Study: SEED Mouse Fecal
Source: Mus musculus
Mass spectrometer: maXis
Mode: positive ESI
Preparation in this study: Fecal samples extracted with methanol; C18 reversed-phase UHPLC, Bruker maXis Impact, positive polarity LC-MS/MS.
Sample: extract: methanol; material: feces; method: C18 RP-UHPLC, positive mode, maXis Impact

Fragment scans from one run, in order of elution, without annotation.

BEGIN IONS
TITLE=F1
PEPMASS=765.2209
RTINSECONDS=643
765.220 999
762.783 34
763.036 27
762.535 21
117.098 17
763.285 14
716.521 13
497.340 11
175.142 11
157.130 11
763.538 10
467.329 10
505.361 10
716.850 10
115.081 9
453.315 9
99.085 9
439.298 9
447.312 9
716.184 9
621.448 8
555.388 8
END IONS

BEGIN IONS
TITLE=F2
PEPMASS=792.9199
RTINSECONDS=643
789.563 999
789.229 987
789.898 599
512.349 554
117.097 528
679.491 527
483.327 524
570.393 490
737.536 465
541.370 465
438.309 459
447.314 457
175.141 418
599.417 414
505.359 413
425.282 387
621.446 382
157.130 379
389.270 378
454.305 373
769.528 367
628.436 361
END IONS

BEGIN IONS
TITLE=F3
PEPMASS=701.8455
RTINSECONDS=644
701.845 999
447.315 17
431.300 16
467.332 14
489.346 14
438.310 14
679.494 14
117.097 13
409.287 13
621.450 12
402.280 12
460.324 12
665.477 12
505.359 11
433.299 11
496.353 11
389.270 11
380.264 10
563.405 9
518.367 9
375.256 9
547.388 9
END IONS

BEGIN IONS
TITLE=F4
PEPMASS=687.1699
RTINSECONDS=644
687.168 999
438.310 32
447.316 30
679.495 28
409.287 26
621.451 26
467.331 25
505.360 23
389.270 22
496.354 21
563.406 19
380.265 19
117.097 17
525.376 16
175.142 15
467.834 13
438.811 13
233.186 12
554.398 11
496.858 11
409.788 11
351.243 11
END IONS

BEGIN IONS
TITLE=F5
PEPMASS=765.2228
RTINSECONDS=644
765.222 999
117.097 16
762.784 15
763.037 12
175.142 11
468.323 10
439.300 10
737.539 10
447.314 10
763.285 10
526.367 10
99.086 9
762.538 9
679.495 8
497.345 8
563.404 8
389.270 8
505.358 8
438.311 8
424.293 8
467.331 7
475.330 7
END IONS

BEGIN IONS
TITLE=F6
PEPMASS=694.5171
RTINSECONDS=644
692.987 999
438.310 758
447.316 753
460.325 729
431.300 703
489.346 675
409.289 672
117.097 663
433.300 657
467.332 610
505.361 609
175.142 573
389.271 563
402.279 557
679.495 533
380.266 531
496.354 519
491.343 478
373.257 459
518.368 455
375.253 452
563.402 448
END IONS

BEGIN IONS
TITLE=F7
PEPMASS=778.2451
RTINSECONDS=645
774.554 999
774.888 843
775.222 544
117.097 459
490.337 381
175.142 373
737.540 368
432.292 352
577.401 352
679.495 347
461.315 342
519.358 333
447.314 318
548.382 311
563.405 299
467.332 294
438.307 288
409.287 286
389.270 281
99.086 277
621.453 260
606.425 247
END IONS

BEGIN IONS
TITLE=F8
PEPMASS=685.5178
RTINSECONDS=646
438.310 999
682.485 999
447.316 914
682.231 889
679.495 883
409.288 861
467.332 860
621.449 816
389.272 784
505.361 750
496.354 691
563.405 686
682.734 570
117.097 542
438.812 513
467.833 513
380.265 511
525.376 505
681.981 484
175.142 482
496.857 422
680.496 377
END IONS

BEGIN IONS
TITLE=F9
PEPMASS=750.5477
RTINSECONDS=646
750.546 999
117.097 17
701.847 15
446.307 14
417.284 14
504.353 13
505.360 12
447.316 12
475.329 12
737.542 12
563.403 12
533.374 11
621.447 11
175.142 11
702.178 10
438.310 10
389.273 10
157.130 10
467.332 10
496.353 10
701.512 9
679.495 9
END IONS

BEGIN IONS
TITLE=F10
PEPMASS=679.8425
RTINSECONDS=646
438.310 999
409.288 992
447.315 971
467.333 869
389.271 694
496.356 669
380.266 661
505.360 645
117.098 577
525.376 554
563.404 499
621.449 470
438.812 434
175.142 380
351.243 380
496.855 377
554.398 351
467.834 347
409.790 331
313.215 307
371.259 300
380.768 297
END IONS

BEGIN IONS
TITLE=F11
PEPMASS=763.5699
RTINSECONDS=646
760.214 999
759.878 958
760.547 625
117.097 494
468.324 481
737.538 419
447.315 414
497.346 411
410.278 408
438.309 385
526.370 379
175.142 377
679.494 368
439.301 368
505.358 360
555.391 357
621.450 346
563.406 343
467.332 340
496.353 318
739.520 315
381.256 293
END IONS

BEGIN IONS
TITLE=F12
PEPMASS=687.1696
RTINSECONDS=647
687.169 999
447.315 26
467.332 25
438.310 23
679.494 23
409.288 22
621.451 21
389.271 20
496.354 19
505.360 18
563.406 17
380.265 17
117.097 13
525.376 13
467.834 12
175.142 12
438.812 11
680.496 11
496.858 10
554.399 10
409.789 9
313.215 9
END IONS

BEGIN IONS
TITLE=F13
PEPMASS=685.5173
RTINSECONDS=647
447.316 999
679.495 968
438.309 916
409.287 855
621.449 835
467.332 831
389.272 828
496.354 814
505.360 775
563.405 690
380.267 625
682.483 593
682.232 569
117.097 531
525.377 498
496.858 464
438.812 451
554.399 434
467.834 430
680.497 386
175.142 378
681.981 375
END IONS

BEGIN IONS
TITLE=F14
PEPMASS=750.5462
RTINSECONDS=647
750.546 999
117.097 14
417.285 12
447.315 11
475.330 11
504.352 11
737.541 11
505.358 11
467.333 11
446.307 10
533.373 10
563.404 10
562.396 10
621.447 10
438.310 9
389.272 9
175.141 9
679.493 9
496.354 8
99.086 8
695.488 8
157.130 8
END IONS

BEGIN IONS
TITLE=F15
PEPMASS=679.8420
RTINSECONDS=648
438.309 999
409.287 982
447.316 845
467.332 842
496.354 749
389.271 711
380.265 655
505.360 620
117.097 564
525.377 527
563.403 509
438.811 461
621.449 457
175.142 457
313.215 370
496.857 363
554.399 359
351.242 353
467.833 347
409.791 307
233.187 278
380.767 253
END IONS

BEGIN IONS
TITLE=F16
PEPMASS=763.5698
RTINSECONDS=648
759.876 999
760.212 951
468.323 808
760.549 702
439.300 692
497.345 692
117.097 633
447.316 619
737.538 615
526.366 603
467.332 584
584.412 579
410.275 578
438.310 571
679.495 533
389.270 527
409.287 523
496.352 519
175.142 495
739.519 490
621.450 487
563.405 483
END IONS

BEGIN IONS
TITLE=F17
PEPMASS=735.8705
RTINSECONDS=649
735.868 999
687.169 23
687.501 20
117.097 19
686.833 16
482.338 16
467.331 15
447.316 15
511.360 15
438.307 14
424.293 14
540.382 14
453.316 14
409.287 13
395.272 12
709.503 12
175.142 12
679.491 12
621.449 12
496.353 11
505.359 11
157.130 10
END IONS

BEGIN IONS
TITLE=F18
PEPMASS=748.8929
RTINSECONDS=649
745.536 999
745.202 921
745.872 772
737.537 756
447.315 734
505.360 667
504.351 652
679.494 623
563.402 607
117.097 599
446.308 572
475.328 569
533.374 564
417.286 552
438.309 544
467.332 542
389.269 529
175.142 527
409.287 500
496.354 476
405.266 464
562.397 463
END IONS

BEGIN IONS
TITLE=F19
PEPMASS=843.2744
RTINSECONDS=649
843.274 999
117.097 17
737.534 11
841.609 10
157.131 10
87.049 9
175.142 9
505.352 9
99.086 9
115.082 8
563.401 8
621.444 8
795.582 8
585.401 8
527.358 8
794.574 8
133.094 7
498.335 7
614.420 7
556.379 7
839.605 7
643.444 7
END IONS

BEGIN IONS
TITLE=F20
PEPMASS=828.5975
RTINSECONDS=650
828.598 999
117.098 14
157.130 12
175.141 11
504.349 9
99.086 9
133.092 9
779.559 8
779.893 7
780.233 7
825.590 7
490.335 7
519.364 6
563.390 6
548.387 6
526.365 6
233.187 6
795.582 6
783.542 6
461.312 6
540.382 6
679.486 6
END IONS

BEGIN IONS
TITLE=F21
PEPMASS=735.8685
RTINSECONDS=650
735.868 999
438.309 15
424.293 15
453.315 15
117.097 15
687.169 14
511.359 14
447.314 14
687.503 12
482.338 12
505.357 12
467.330 11
540.381 11
419.281 11
621.447 10
395.271 10
389.269 10
380.265 10
496.353 10
686.833 10
709.507 10
563.404 10
END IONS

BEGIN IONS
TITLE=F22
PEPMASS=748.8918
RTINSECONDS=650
745.200 999
745.534 999
447.315 660
446.306 645
475.329 643
737.534 642
117.097 636
467.331 625
504.351 609
417.284 583
438.309 569
496.353 552
505.358 548
745.870 534
533.372 518
563.404 513
409.287 505
621.448 505
679.493 502
175.142 496
389.270 487
562.395 449
END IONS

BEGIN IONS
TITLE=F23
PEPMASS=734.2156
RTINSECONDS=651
686.834 999
482.337 987
687.167 956
117.097 867
453.314 837
424.293 818
505.359 804
467.331 770
679.492 752
389.270 750
438.309 728
511.359 725
563.404 701
540.382 695
687.502 693
395.269 680
447.313 679
709.505 646
621.447 643
175.141 642
409.285 621
419.285 619
END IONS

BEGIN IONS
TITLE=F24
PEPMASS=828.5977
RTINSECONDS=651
828.596 999
117.097 13
621.435 10
175.142 9
679.485 9
505.348 9
563.394 9
447.305 8
99.086 8
157.130 7
115.081 7
795.580 7
133.093 7
737.529 6
534.363 6
409.284 6
592.407 6
389.260 6
468.320 6
467.328 6
476.321 6
418.273 6
END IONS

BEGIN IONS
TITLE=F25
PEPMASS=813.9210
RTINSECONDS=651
813.920 999
765.220 19
765.551 13
117.097 11
175.142 10
497.344 9
115.082 9
99.086 9
764.884 9
504.349 8
811.578 8
157.130 8
424.292 8
133.093 8
797.562 8
810.570 8
555.384 7
395.272 7
767.544 7
425.284 6
526.367 6
541.374 6
END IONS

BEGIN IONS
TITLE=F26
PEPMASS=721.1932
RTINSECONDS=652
721.190 999
718.754 116
719.005 100
718.502 71
719.256 56
719.506 30
117.097 23
679.489 21
389.270 20
175.140 19
409.285 17
447.313 16
489.346 16
505.357 15
438.308 15
402.277 15
467.331 14
621.444 14
433.298 14
460.321 13
563.400 13
108.091 13
END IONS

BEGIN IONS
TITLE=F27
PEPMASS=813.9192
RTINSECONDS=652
813.919 999
157.129 11
117.097 10
99.086 9
765.218 9
483.327 9
175.141 8
541.371 7
737.539 7
505.355 7
453.314 7
425.279 7
496.352 6
679.489 6
409.284 6
599.415 6
526.365 6
621.447 6
533.368 6
810.567 6
555.386 6
446.306 6
END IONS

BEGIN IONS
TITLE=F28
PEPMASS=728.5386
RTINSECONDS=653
453.314 999
482.336 917
438.308 836
511.358 829
409.285 822
424.292 820
395.269 812
117.097 744
467.330 741
447.314 740
389.268 691
540.381 651
175.141 640
477.327 592
496.352 590
419.280 574
366.248 548
380.262 540
361.237 525
505.357 521
621.445 498
453.816 487
END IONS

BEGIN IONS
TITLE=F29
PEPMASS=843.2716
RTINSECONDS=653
843.271 999
799.245 21
679.487 17
799.570 17
585.398 16
643.443 16
527.353 15
798.911 14
117.097 14
841.617 13
99.085 12
563.396 12
621.443 12
795.579 12
175.141 11
447.312 11
556.377 11
467.330 11
737.539 11
614.420 11
672.466 11
469.311 10
END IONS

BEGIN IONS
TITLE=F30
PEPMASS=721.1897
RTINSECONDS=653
721.188 999
718.752 51
719.003 43
718.502 30
719.254 24
117.096 22
431.299 18
438.306 17
389.270 16
719.505 16
489.342 16
467.329 15
460.321 15
679.489 14
447.314 14
175.141 13
496.352 12
518.364 12
621.446 11
505.356 11
409.283 11
402.276 11
END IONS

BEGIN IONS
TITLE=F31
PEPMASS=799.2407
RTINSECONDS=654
799.240 999
750.540 18
117.097 11
750.875 10
750.203 9
175.140 9
233.184 9
446.305 8
526.362 8
99.086 8
563.398 8
157.130 7
795.573 7
453.308 7
482.336 7
679.490 6
461.308 6
737.532 6
577.398 6
504.349 6
511.358 6
490.335 6
END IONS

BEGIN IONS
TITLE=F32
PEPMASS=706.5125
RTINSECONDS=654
706.512 999
686.827 46
687.164 44
467.328 36
409.285 32
621.445 30
447.311 30
438.306 29
117.097 28
389.268 27
380.263 26
496.352 26
505.356 23
679.489 22
525.372 21
175.141 20
687.497 19
233.184 18
563.398 17
467.831 15
496.852 14
115.080 14
END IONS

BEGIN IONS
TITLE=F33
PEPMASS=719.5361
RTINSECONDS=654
431.297 999
489.342 971
117.096 942
467.327 924
460.322 901
438.307 897
447.312 855
679.488 827
496.349 801
409.285 780
389.269 775
563.401 746
175.140 705
505.358 704
518.363 691
402.276 670
621.445 670
665.471 647
433.295 614
491.341 593
607.431 543
380.261 535
END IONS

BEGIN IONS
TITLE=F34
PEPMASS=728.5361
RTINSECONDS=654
117.096 999
424.291 970
453.313 936
482.336 797
438.307 771
395.268 677
447.313 669
467.328 668
706.511 654
496.351 638
540.377 627
511.355 621
409.283 617
419.280 599
175.140 589
361.236 550
460.320 523
477.322 513
366.246 512
389.267 504
621.444 488
99.085 483
END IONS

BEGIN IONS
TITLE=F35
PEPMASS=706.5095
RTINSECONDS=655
706.508 999
438.304 31
409.282 30
447.310 28
467.326 28
496.350 27
679.487 26
389.266 25
621.441 23
117.096 23
505.356 23
380.259 21
438.807 21
563.397 19
686.826 16
175.139 15
467.828 15
525.370 15
525.872 14
496.850 13
351.239 13
687.162 13
END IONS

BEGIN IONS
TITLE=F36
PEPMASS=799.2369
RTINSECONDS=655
799.236 999
117.096 14
175.140 11
548.377 10
157.129 10
99.085 9
461.308 9
795.570 9
519.352 9
679.487 8
490.332 8
438.304 8
467.322 7
505.353 7
468.318 7
432.285 7
525.368 7
563.398 7
409.279 6
496.349 6
497.341 6
577.402 6
END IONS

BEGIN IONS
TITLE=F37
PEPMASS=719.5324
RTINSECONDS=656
431.297 999
438.305 963
489.338 899
117.096 874
460.317 870
679.485 821
447.310 819
518.363 799
505.356 729
402.274 704
409.284 679
467.325 646
621.441 641
547.385 636
389.266 632
525.369 609
563.399 574
433.293 573
175.139 572
665.470 568
491.338 560
496.347 547
END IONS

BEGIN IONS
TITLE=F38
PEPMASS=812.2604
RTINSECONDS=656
808.903 999
808.568 853
483.322 796
795.574 783
809.237 709
570.386 697
737.531 670
679.485 659
117.096 650
454.300 641
425.277 622
512.342 605
175.141 587
599.410 583
438.302 579
541.368 571
447.308 563
467.326 558
628.429 555
99.084 533
409.281 522
505.354 511
END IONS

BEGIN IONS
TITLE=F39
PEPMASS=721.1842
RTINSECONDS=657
721.184 999
718.746 16
489.340 15
447.309 14
460.317 14
679.486 13
431.295 13
496.349 13
718.998 13
402.274 12
467.328 12
409.282 12
718.498 11
438.304 11
518.362 11
117.095 11
563.397 10
505.355 10
621.440 10
433.295 9
665.469 9
175.140 9
END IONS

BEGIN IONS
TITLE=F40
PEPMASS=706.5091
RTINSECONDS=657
706.508 999
467.327 27
438.305 27
496.349 26
679.485 26
447.309 25
409.283 24
389.266 19
505.355 19
380.260 18
621.442 17
563.397 17
117.096 17
525.370 15
175.139 15
467.829 13
438.806 13
496.852 12
554.391 12
409.784 10
525.873 10
680.489 10
END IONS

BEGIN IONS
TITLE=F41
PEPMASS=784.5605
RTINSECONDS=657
784.560 999
175.140 11
117.095 11
555.382 11
526.359 10
497.340 10
439.295 10
99.084 10
410.273 9
157.129 9
467.326 8
505.352 8
115.080 8
679.488 8
409.283 8
736.194 7
735.860 7
540.375 7
381.250 7
446.302 7
737.527 7
468.316 7
END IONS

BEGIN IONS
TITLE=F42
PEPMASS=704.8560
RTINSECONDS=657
447.310 999
438.304 967
467.326 923
496.347 904
409.282 890
679.487 824
389.266 770
505.353 696
621.442 687
563.398 623
525.371 590
117.096 586
175.140 535
409.783 497
554.392 487
380.260 486
467.828 428
438.805 427
496.850 383
186.131 373
351.238 368
525.871 337
END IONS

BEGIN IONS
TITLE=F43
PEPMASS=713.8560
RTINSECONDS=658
431.295 999
117.096 934
409.282 825
438.304 820
460.317 801
402.274 730
489.338 720
433.294 691
447.310 678
467.326 671
175.140 666
389.265 660
496.348 659
518.364 596
375.251 564
525.368 543
547.380 535
563.399 488
380.259 487
373.251 484
505.353 479
679.483 469
END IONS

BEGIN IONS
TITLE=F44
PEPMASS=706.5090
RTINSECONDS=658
706.509 999
438.305 27
409.282 24
447.309 23
467.327 23
679.486 23
496.349 20
389.266 19
505.354 18
621.442 18
117.096 18
525.370 17
380.260 16
563.398 16
467.827 13
438.807 13
496.850 12
175.140 11
554.393 11
525.872 11
409.785 11
680.490 9
END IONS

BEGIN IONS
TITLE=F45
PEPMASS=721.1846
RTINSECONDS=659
721.185 999
460.318 15
431.296 14
489.339 14
718.750 13
402.274 12
447.310 12
438.304 11
467.326 11
496.350 11
679.487 10
117.096 10
607.420 10
621.443 10
409.281 10
518.362 10
491.339 9
685.461 9
389.266 9
433.292 9
547.384 9
505.353 9
END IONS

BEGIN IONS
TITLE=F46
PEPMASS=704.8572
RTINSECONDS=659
438.304 999
467.327 924
409.283 842
447.310 817
679.486 790
496.349 766
389.266 732
621.442 713
563.399 699
505.355 667
525.369 603
380.260 599
117.096 510
438.807 507
467.827 505
496.851 494
175.140 490
554.392 458
525.873 360
186.131 339
409.783 333
680.489 328
END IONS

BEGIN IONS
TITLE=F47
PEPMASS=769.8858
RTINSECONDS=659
769.884 999
721.183 23
766.530 23
766.281 20
721.517 19
766.779 17
720.850 15
504.346 12
117.096 12
446.303 11
721.853 11
475.323 10
505.353 10
533.367 10
438.307 10
447.309 10
591.412 9
388.259 9
562.389 9
679.486 9
175.140 8
737.527 8
END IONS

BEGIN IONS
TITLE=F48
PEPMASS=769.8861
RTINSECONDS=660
769.885 999
721.185 18
475.324 12
766.280 12
766.532 12
117.096 12
447.310 12
504.346 12
533.368 12
417.280 11
446.302 11
721.519 11
563.397 11
720.847 11
737.531 10
409.282 10
467.327 9
388.257 9
175.140 9
679.483 9
438.304 9
621.441 8
END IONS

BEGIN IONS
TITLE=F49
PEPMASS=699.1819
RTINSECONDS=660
438.305 999
467.327 894
409.284 836
696.733 822
447.310 752
496.348 711
696.984 644
117.096 591
389.266 586
525.371 573
380.260 570
505.354 534
679.485 522
438.805 469
696.484 421
554.392 411
467.829 411
621.441 404
563.398 398
175.140 374
409.784 372
697.237 363
END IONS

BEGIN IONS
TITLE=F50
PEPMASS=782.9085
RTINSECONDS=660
779.551 999
779.216 937
497.340 685
117.096 619
555.383 580
526.361 567
468.316 552
737.527 544
496.345 540
175.141 539
438.305 529
584.405 519
779.887 485
439.297 481
410.275 467
563.396 467
679.486 456
409.284 434
621.444 431
447.309 427
467.325 405
613.427 385
END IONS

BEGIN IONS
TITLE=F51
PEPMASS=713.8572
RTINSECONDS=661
711.496 999
711.247 660
467.326 517
117.096 501
438.304 500
710.995 481
402.276 459
489.339 445
431.295 444
447.310 407
711.833 394
460.316 390
175.140 389
409.283 378
433.292 358
711.747 337
389.265 336
505.354 333
375.250 324
547.384 322
380.262 319
679.485 305
END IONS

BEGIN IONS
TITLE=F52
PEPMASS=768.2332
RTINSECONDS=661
764.876 999
764.540 902
766.282 806
504.346 709
117.097 703
765.211 703
721.185 696
475.323 690
766.531 683
447.309 660
533.369 626
446.304 584
720.848 577
438.304 577
505.353 562
417.279 559
737.529 552
621.440 530
766.034 509
175.139 492
679.486 489
389.264 487
END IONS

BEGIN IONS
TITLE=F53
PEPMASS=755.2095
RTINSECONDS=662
755.208 999
706.509 48
706.844 37
706.174 36
117.096 22
707.176 18
482.332 16
496.347 16
453.309 16
511.353 15
737.528 14
175.139 14
540.375 13
409.284 13
447.310 12
679.488 12
395.265 12
505.354 12
438.304 12
424.288 12
621.442 11
563.401 10
END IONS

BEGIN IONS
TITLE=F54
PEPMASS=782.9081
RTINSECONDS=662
526.360 999
438.303 982
410.272 858
468.318 852
497.340 848
779.551 847
679.485 806
447.310 795
439.294 768
737.530 762
117.096 762
555.383 757
467.325 705
505.353 703
584.404 703
409.282 691
613.430 662
157.130 633
175.140 632
496.346 626
621.441 615
779.218 614
END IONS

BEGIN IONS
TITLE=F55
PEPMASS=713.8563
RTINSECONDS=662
711.495 999
711.245 876
710.994 511
711.746 421
460.318 230
711.835 220
712.166 214
402.271 206
438.304 205
409.283 204
447.310 193
467.327 186
117.096 185
489.338 179
431.295 175
711.994 158
389.267 153
518.362 151
380.259 148
679.485 141
505.357 135
547.383 134
END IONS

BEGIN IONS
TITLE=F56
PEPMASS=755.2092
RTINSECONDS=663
755.209 999
706.508 24
706.843 22
706.176 18
424.289 14
117.096 14
482.332 14
453.310 13
447.310 12
511.354 12
409.282 12
679.487 11
737.529 11
540.377 10
482.834 10
175.140 10
496.348 10
438.304 10
419.277 10
467.328 10
366.244 9
569.399 9
END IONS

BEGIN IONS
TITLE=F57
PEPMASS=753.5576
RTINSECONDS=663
706.508 999
706.174 758
706.843 600
453.312 416
117.096 406
482.333 382
424.288 357
438.305 348
737.527 317
467.328 304
679.486 302
511.355 298
389.266 289
540.378 288
395.266 279
419.278 277
569.399 275
409.282 274
707.177 274
175.140 272
447.309 253
709.497 245
END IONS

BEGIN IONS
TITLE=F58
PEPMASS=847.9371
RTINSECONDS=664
847.936 999
117.096 14
99.085 13
799.233 10
115.080 9
798.898 9
679.481 8
475.322 8
175.140 8
87.048 7
621.436 7
511.355 7
157.128 7
519.352 7
563.388 7
461.305 7
505.343 6
233.183 6
799.903 6
799.571 6
548.370 6
562.388 6
END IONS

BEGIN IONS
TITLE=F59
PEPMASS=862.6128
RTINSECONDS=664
862.612 999
117.095 12
818.584 12
643.440 12
157.129 11
99.085 11
585.397 10
556.373 10
469.306 9
505.347 9
498.327 9
679.481 9
527.352 9
621.436 8
795.574 8
440.284 8
737.529 8
447.302 8
175.139 8
672.458 7
818.915 7
563.391 7
END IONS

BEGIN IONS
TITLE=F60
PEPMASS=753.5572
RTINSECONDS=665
706.511 999
706.176 816
706.843 668
482.332 578
438.305 556
511.354 528
447.313 502
453.310 494
467.328 486
409.283 466
540.376 458
496.348 452
117.096 420
621.443 419
395.268 410
737.532 403
424.289 395
175.140 392
679.487 388
709.496 380
389.267 353
380.261 342
END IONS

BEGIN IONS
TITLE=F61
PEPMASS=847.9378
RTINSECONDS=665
847.937 999
621.430 12
99.084 12
117.096 10
737.525 9
447.305 9
175.140 8
592.402 8
563.387 8
505.343 7
795.576 7
679.477 7
157.128 7
799.566 7
87.049 7
799.232 6
233.183 6
418.274 6
389.253 6
534.360 6
177.123 6
476.315 6
END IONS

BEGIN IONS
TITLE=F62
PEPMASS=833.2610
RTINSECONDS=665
833.261 999
784.560 21
784.896 14
117.096 14
175.141 10
784.225 9
468.316 9
504.344 8
99.084 8
497.337 8
157.129 7
115.079 7
446.303 7
511.353 7
453.312 7
795.570 7
570.389 7
541.369 6
555.881 6
526.364 6
424.288 6
785.229 6
END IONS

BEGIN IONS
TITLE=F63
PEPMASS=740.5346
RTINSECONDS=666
740.533 999
117.096 22
737.529 17
447.311 17
431.296 16
496.351 15
460.318 14
175.139 14
233.184 14
438.304 14
380.262 13
489.341 12
563.397 12
467.325 12
723.512 12
505.354 12
402.272 11
389.264 11
518.364 11
433.291 11
679.488 10
621.439 10
END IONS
